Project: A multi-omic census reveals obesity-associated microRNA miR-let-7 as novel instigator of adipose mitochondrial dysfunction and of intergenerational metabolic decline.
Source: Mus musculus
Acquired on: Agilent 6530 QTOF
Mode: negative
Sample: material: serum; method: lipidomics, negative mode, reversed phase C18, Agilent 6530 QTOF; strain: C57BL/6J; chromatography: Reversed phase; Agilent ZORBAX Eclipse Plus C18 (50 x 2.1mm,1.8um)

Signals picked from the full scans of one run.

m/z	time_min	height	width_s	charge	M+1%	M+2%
400.149	6.67	3.2e3	66	-	-	-
871.691	6.68	6.0e4	8	1	55	17
1035.695	6.68	5.0e3	8	1	67	27
828.666	6.68	4.6e3	10	1	46	-
953.693	6.68	1.1e4	8	1	58	22
1117.698	6.69	3.1e3	8	-	-	-
794.651	6.72	5.1e3	7	1	55	23
798.649	6.72	4.7e3	8	1	60	-
854.672	6.72	4.2e3	7	1	71	-
826.678	6.73	1.2e4	7	1	48	-
239.099	6.73	4.9e3	8	1	20	-
728.562	6.77	3.1e3	8	1	56	-
824.661	6.78	3.4e3	7	1	52	-
830.670	6.79	6.2e3	8	1	55	26
395.392	6.81	7.3e3	13	1	33	8
730.576	6.82	4.6e3	8	1	51	17
874.671	6.84	3.7e3	14	-	-	-
896.645	6.97	1.6e4	7	1	56	-
859.689	6.97	7.5e3	9	1	51	19
579.395	6.97	5.2e3	16	-	-	-
59.080	6.97	3.7e3	5	-	-	-
828.657	6.97	3.3e3	7	1	53	-
864.653	6.97	3.0e3	7	-	-	-
782.652	6.97	5.5e4	7	1	52	15
842.673	6.97	4.2e4	7	1	54	-
818.628	6.97	1.9e4	7	1	50	47
924.674	6.97	1.5e4	8	1	53	20
902.693	6.97	3.1e3	7	1	62	52
942.646	6.99	3.8e3	7	1	72	-
814.677	7.00	5.4e3	7	1	59	18
845.653	7.03	1.6e4	10	1	82	33
808.668	7.04	6.0e4	7	1	53	16
868.688	7.04	4.5e4	7	1	56	18
898.695	7.04	7.5e3	6	1	53	-
968.650	7.04	4.4e3	8	1	73	35
922.660	7.05	1.8e4	7	1	53	-
950.691	7.05	1.3e4	7	1	62	22
854.672	7.05	3.4e3	7	1	59	-
844.655	7.06	2.2e4	8	-	-	-
802.576	7.06	8.5e3	7	1	54	-
928.706	7.06	3.3e3	8	1	72	-
890.670	7.06	3.0e3	8	1	70	25
778.576	7.09	8.4e3	7	1	55	-
680.619	7.11	5.0e3	17	1	59	-
756.592	7.11	4.0e3	6	1	52	18
654.602	7.13	3.8e3	10	-	-	-
804.591	7.14	9.0e3	8	1	57	-
780.591	7.16	9.2e3	8	1	49	-
652.589	7.16	6.8e3	8	-	-	-
653.591	7.19	3.4e3	8	-	-	-
1175.775	7.20	1.6e4	7	1	81	36
678.605	7.28	1.5e4	8	-	-	-
654.574	7.29	4.8e3	13	-	-	-
873.706	7.30	1.7e4	8	1	54	18
832.644	7.30	4.7e3	8	-	-	-
796.667	7.30	1.5e4	8	1	54	17
856.688	7.30	1.1e4	7	1	60	20
679.608	7.30	7.0e3	12	-	-	-
910.664	7.30	5.1e3	8	1	53	20
955.709	7.30	4.1e3	8	-	-	-
732.580	7.30	3.0e3	9	1	51	-
938.691	7.31	3.9e3	7	-	-	-
828.693	7.35	6.4e3	8	1	63	-
674.586	7.45	4.2e3	7	1	64	-
698.631	7.46	1.2e4	7	1	51	25
694.636	7.46	3.7e3	11	-	-	-
752.603	7.47	5.2e3	7	1	54	-
638.610	7.48	7.1e3	7	1	50	13
701.606	7.48	3.3e3	11	-	-	-
680.589	7.49	4.5e3	6	1	63	47
704.619	7.50	1.3e4	7	1	48	18
758.607	7.50	5.2e3	8	1	46	16
668.619	7.50	3.8e3	11	-	-	-
724.646	7.55	1.1e4	8	1	52	19
666.609	7.55	5.4e3	8	1	49	-
700.606	7.55	5.1e3	7	-	-	-
664.626	7.56	6.8e3	7	1	51	-
778.619	7.57	4.8e3	8	1	51	17
692.620	7.62	6.4e3	8	1	51	-
873.685	7.63	6.9e3	7	1	64	21
870.704	7.64	2.3e4	7	1	55	19
846.660	7.64	1.1e4	7	1	60	55
952.707	7.64	7.7e3	7	1	58	21
900.714	7.64	3.9e3	7	1	56	26
810.683	7.64	3.2e4	7	1	52	16
924.676	7.64	9.9e3	7	1	57	-
970.667	7.64	3.8e3	7	1	70	33
709.653	7.80	3.4e3	8	-	-	-
766.619	7.80	3.3e3	8	1	61	-
652.625	7.81	7.0e3	7	1	47	14
688.603	7.81	3.8e3	7	1	53	40
712.646	7.82	1.1e4	7	1	54	17
529.465	7.83	3.2e5	8	1	37	7
680.621	7.85	1.0e5	6	1	48	-
656.576	7.85	2.3e4	6	1	47	42
620.600	7.85	1.3e4	6	1	48	13
734.593	7.85	7.1e3	7	1	54	-
666.606	7.85	4.5e3	7	1	42	-
683.600	7.90	2.0e4	10	-	-	-
706.637	7.93	1.3e5	7	1	46	12
682.598	7.93	3.7e4	6	-	-	-
646.615	7.93	1.7e4	7	1	47	12
709.617	7.93	1.7e4	7	1	53	18
760.608	7.93	1.2e4	8	1	48	16
684.594	7.93	1.7e4	8	1	38	12
736.645	7.94	6.3e3	7	1	49	-
527.449	8.03	3.8e4	8	1	39	-
726.662	8.12	1.3e4	8	1	51	-
702.618	8.13	5.6e3	8	1	48	-
729.639	8.13	4.0e3	7	1	43	-
666.641	8.13	9.0e3	8	1	49	17
780.634	8.13	5.6e3	8	1	56	-
709.647	8.13	3.3e3	7	-	-	-
752.677	8.15	3.5e3	9	1	55	35
694.636	8.18	3.0e4	8	1	51	20
670.592	8.19	9.5e3	7	1	45	42
634.615	8.19	4.4e3	7	1	51	-
748.608	8.19	4.2e3	8	1	65	17
988.772	8.21	3.1e3	7	1	67	-
736.681	8.34	3.5e3	9	1	49	-
711.661	8.39	5.0e3	4	-	-	-
740.675	8.42	3.1e3	10	1	45	-
684.608	8.48	2.7e4	7	1	49	-
708.652	8.49	9.2e4	7	1	48	15
762.624	8.49	1.0e4	8	1	48	15
711.634	8.50	1.4e4	7	1	50	-
648.631	8.50	1.3e4	7	1	52	-
686.608	8.51	1.1e4	7	1	42	12
738.664	8.51	5.6e3	7	1	50	-
724.681	8.68	3.7e3	12	-	-	-
711.666	8.69	2.9e3	8	1	36	-
722.668	8.72	4.3e3	12	-	-	-
738.697	8.94	5.7e3	9	1	53	-
141.117	8.96	2.9e4	17	-	-	-
155.008	9.86	3.2e3	18	-	-	-
283.035	10.01	3.3e3	59	-	-	-
422.134	10.17	3.4e3	241	-	-	-
374.997	10.20	3.1e3	319	-	-	-
155.004	10.28	3.2e3	46	-	-	-
321.005	10.44	3.1e3	140	-	-	-
305.218	10.45	3.3e3	34	-	-	-
283.035	10.52	3.1e3	20	-	-	-
456.999	10.54	3.5e3	296	-	-	-
775.613	10.65	3.3e3	18	1	70	-
155.008	10.88	3.0e3	7	-	-	-
539.002	11.07	3.7e3	267	1	27	-
305.218	11.12	5.6e3	66	1	18	-
265.151	11.12	5.2e3	54	1	22	-
253.220	11.19	5.0e3	37	1	21	-
277.187	11.21	3.8e3	66	-	-	-
155.009	11.23	3.1e3	9	-	-	-
473.402	11.25	3.8e3	45	-	-	-
283.034	11.26	3.0e3	32	-	-	-
269.094	11.30	3.6e3	5	-	-	-
155.005	11.30	3.3e3	22	-	-	-
309.178	11.36	3.4e3	64	-	-	-
283.034	11.36	3.3e3	25	-	-	-
155.005	11.69	3.0e3	4	-	-	-
155.004	11.77	3.1e3	41	-	-	-
288.019	11.94	3.1e3	34	-	-	-
283.035	11.97	3.5e3	55	-	-	-
305.219	12.03	4.0e3	8	1	24	-
387.194	12.04	3.2e3	3	-	-	-
387.201	12.08	3.1e3	6	-	-	-
288.016	12.15	3.2e3	4	-	-	-
288.014	12.23	3.4e3	5	-	-	-
321.004	12.35	3.2e3	70	-	-	-
305.220	12.37	4.3e3	13	-	-	-
447.025	12.57	3.0e3	3	-	-	-
288.017	12.60	3.7e3	12	-	-	-
365.032	12.63	2.9e3	144	-	-	-
283.036	12.71	3.6e3	27	-	-	-
288.014	12.76	4.1e3	11	-	-	-
417.039	12.85	3.2e3	204	-	-	-
113.074	12.87	2.9e3	14	-	-	-
288.018	12.90	4.1e3	15	-	-	-
447.017	13.11	3.0e3	9	-	-	-
469.206	13.24	3.0e3	9	-	-	-
390.006	13.25	3.6e3	29	-	-	-
113.074	13.27	3.0e3	16	-	-	-
283.037	13.36	3.1e3	33	-	-	-
469.204	13.42	3.0e3	4	-	-	-
469.206	13.51	3.1e3	3	-	-	-
113.074	13.54	2.9e3	4	-	-	-
113.074	13.75	2.9e3	9	-	-	-
288.016	13.77	6.0e3	71	-	-	-
113.074	13.85	3.0e3	6	-	-	-
113.074	14.03	2.9e3	8	-	-	-
288.016	14.21	5.6e3	8	-	-	-
447.021	14.24	3.5e3	17	-	-	-
159.081	14.25	2.9e3	10	-	-	-
321.007	14.31	3.0e3	6	-	-	-
288.017	14.32	5.5e3	4	-	-	-
447.017	14.34	3.3e3	6	-	-	-
611.006	14.34	3.1e3	26	-	-	-
283.041	14.36	3.6e3	3	-	-	-
